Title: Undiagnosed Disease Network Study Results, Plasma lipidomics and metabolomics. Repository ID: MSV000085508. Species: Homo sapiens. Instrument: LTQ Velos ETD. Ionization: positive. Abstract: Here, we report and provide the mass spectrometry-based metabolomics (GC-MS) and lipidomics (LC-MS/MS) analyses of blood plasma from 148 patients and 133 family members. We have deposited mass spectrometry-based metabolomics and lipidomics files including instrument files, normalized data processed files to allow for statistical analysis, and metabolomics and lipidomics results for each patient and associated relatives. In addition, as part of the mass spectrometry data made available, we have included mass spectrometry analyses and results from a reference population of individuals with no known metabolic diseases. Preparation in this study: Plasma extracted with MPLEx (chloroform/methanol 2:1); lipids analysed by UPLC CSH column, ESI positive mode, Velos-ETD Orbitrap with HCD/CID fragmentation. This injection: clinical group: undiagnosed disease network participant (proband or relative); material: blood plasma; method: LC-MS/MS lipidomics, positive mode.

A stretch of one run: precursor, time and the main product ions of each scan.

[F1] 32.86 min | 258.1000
    98.030 (int. 0.08)
    110.130 (int. 0.08)
    112.089 (int. 0.09)
    129.036 (int. 0.04)
    153.982 (int. 0.06)
    164.132 (int. 0.07)
    168.128 (int. 0.06)
    170.126 (int. 0.04)
    183.103 (int. 0.07)
    198.022 (int. 0.18)
    202.106 (int. 0.04)
    213.081 (int. 0.04)
    214.224 (int. 0.03)
    216.216 (int. 0.10)
    222.039 (int. 0.07)
    223.037 (int. 0.09)
    240.057 (int. 0.42)
    241.110 (int. 1.00)

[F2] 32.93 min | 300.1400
    82.947 (int. 0.04)
    106.078 (int. 0.06)
    126.049 (int. 0.24)
    127.089 (int. 0.18)
    134.046 (int. 0.06)
    136.132 (int. 0.05)
    148.127 (int. 0.06)
    168.084 (int. 0.07)
    171.086 (int. 0.03)
    180.901 (int. 0.21)
    197.188 (int. 0.03)
    229.171 (int. 0.09)
    240.025 (int. 0.24)
    241.960 (int. 0.08)
    245.098 (int. 0.11)
    265.187 (int. 0.04)
    268.192 (int. 0.28)
    283.257 (int. 1.00)

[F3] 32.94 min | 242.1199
    98.063 (int. 0.06)
    123.152 (int. 0.08)
    137.054 (int. 0.07)
    142.108 (int. 0.05)
    153.202 (int. 0.09)
    155.041 (int. 0.05)
    168.059 (int. 0.04)
    169.028 (int. 0.29)
    181.990 (int. 1.00)
    183.171 (int. 0.16)
    184.193 (int. 0.06)
    196.189 (int. 0.06)
    197.165 (int. 0.12)
    200.227 (int. 0.24)
    202.164 (int. 0.05)
    223.253 (int. 0.10)
    224.226 (int. 0.66)
    225.165 (int. 0.34)

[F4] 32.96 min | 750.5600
    386.195 (int. 0.18)
    445.138 (int. 0.16)
    498.120 (int. 0.17)
    560.385 (int. 0.19)
    607.680 (int. 0.16)
    614.174 (int. 0.33)
    615.159 (int. 0.17)
    620.235 (int. 0.31)
    626.487 (int. 0.22)
    634.455 (int. 0.19)
    661.534 (int. 0.19)
    665.219 (int. 0.49)
    690.453 (int. 0.35)
    692.345 (int. 0.69)
    705.785 (int. 0.20)
    715.583 (int. 0.22)
    732.474 (int. 1.00)
    733.372 (int. 0.45)

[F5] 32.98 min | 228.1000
    100.124 (int. 0.09)
    121.107 (int. 0.07)
    126.077 (int. 0.06)
    128.122 (int. 0.09)
    152.180 (int. 0.09)
    153.954 (int. 0.10)
    168.051 (int. 0.55)
    168.997 (int. 0.13)
    170.095 (int. 0.35)
    172.057 (int. 0.05)
    180.197 (int. 0.11)
    182.127 (int. 0.23)
    186.151 (int. 0.32)
    187.098 (int. 0.23)
    187.917 (int. 0.08)
    192.178 (int. 0.46)
    210.268 (int. 1.00)
    211.169 (int. 0.54)

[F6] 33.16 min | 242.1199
    80.994 (int. 0.04)
    85.056 (int. 0.03)
    98.022 (int. 0.10)
    142.013 (int. 0.05)
    159.137 (int. 0.04)
    165.001 (int. 0.07)
    169.067 (int. 0.29)
    178.201 (int. 0.03)
    182.041 (int. 1.00)
    183.010 (int. 0.24)
    184.071 (int. 0.18)
    197.192 (int. 0.06)
    200.151 (int. 0.12)
    206.091 (int. 0.09)
    214.178 (int. 0.13)
    223.275 (int. 0.08)
    224.124 (int. 0.74)
    225.177 (int. 0.43)

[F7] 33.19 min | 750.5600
    317.174 (int. 0.19)
    519.978 (int. 0.24)
    614.130 (int. 0.87)
    615.161 (int. 0.25)
    629.890 (int. 0.24)
    650.614 (int. 0.20)
    663.489 (int. 0.41)
    665.263 (int. 0.51)
    676.608 (int. 0.26)
    690.331 (int. 0.33)
    691.345 (int. 0.59)
    692.431 (int. 0.89)
    704.458 (int. 0.21)
    714.353 (int. 0.32)
    715.552 (int. 0.20)
    731.740 (int. 0.32)
    732.672 (int. 1.00)
    733.660 (int. 0.44)

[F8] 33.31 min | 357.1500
    123.079 (int. 0.28)
    137.014 (int. 0.25)
    180.993 (int. 0.18)
    183.013 (int. 0.28)
    195.104 (int. 0.22)
    197.011 (int. 0.27)
    209.006 (int. 1.00)
    223.087 (int. 0.30)
    224.993 (int. 0.18)
    253.106 (int. 0.22)
    265.143 (int. 0.50)
    269.102 (int. 0.22)
    283.140 (int. 0.65)
    297.093 (int. 0.53)
    299.149 (int. 0.31)
    315.131 (int. 0.20)
    321.106 (int. 0.33)
    339.193 (int. 1.00)

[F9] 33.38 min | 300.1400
    100.042 (int. 0.05)
    106.142 (int. 0.26)
    113.999 (int. 0.11)
    126.995 (int. 0.03)
    200.030 (int. 0.19)
    201.006 (int. 0.09)
    212.266 (int. 0.03)
    228.938 (int. 0.08)
    236.149 (int. 0.33)
    241.272 (int. 0.07)
    245.061 (int. 0.12)
    254.189 (int. 0.06)
    264.054 (int. 0.07)
    265.183 (int. 0.21)
    272.179 (int. 0.21)
    282.068 (int. 0.52)
    283.238 (int. 1.00)
    283.936 (int. 0.04)

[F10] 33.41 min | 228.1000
    110.923 (int. 0.06)
    141.007 (int. 0.08)
    154.047 (int. 0.12)
    155.108 (int. 0.13)
    167.952 (int. 0.53)
    169.051 (int. 0.30)
    170.079 (int. 0.56)
    170.936 (int. 0.08)
    182.151 (int. 0.33)
    182.974 (int. 0.07)
    186.108 (int. 0.15)
    186.933 (int. 0.09)
    192.096 (int. 0.32)
    192.875 (int. 0.12)
    196.154 (int. 0.10)
    200.174 (int. 0.12)
    210.143 (int. 1.00)
    211.152 (int. 0.69)

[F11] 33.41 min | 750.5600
    98.086 (int. 0.35)
    116.966 (int. 0.27)
    140.153 (int. 0.40)
    163.881 (int. 0.36)
    356.979 (int. 0.29)
    371.165 (int. 0.45)
    652.460 (int. 0.35)
    692.314 (int. 1.00)
    750.568 (int. 0.91)

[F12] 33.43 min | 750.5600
    337.302 (int. 0.15)
    415.311 (int. 0.18)
    614.180 (int. 0.24)
    615.049 (int. 0.26)
    663.403 (int. 0.25)
    665.374 (int. 0.55)
    676.589 (int. 0.15)
    686.652 (int. 0.18)
    690.556 (int. 0.65)
    691.573 (int. 0.48)
    692.439 (int. 0.56)
    693.436 (int. 0.19)
    714.460 (int. 0.32)
    715.431 (int. 0.35)
    720.436 (int. 0.18)
    731.642 (int. 0.23)
    732.667 (int. 1.00)
    733.721 (int. 0.18)
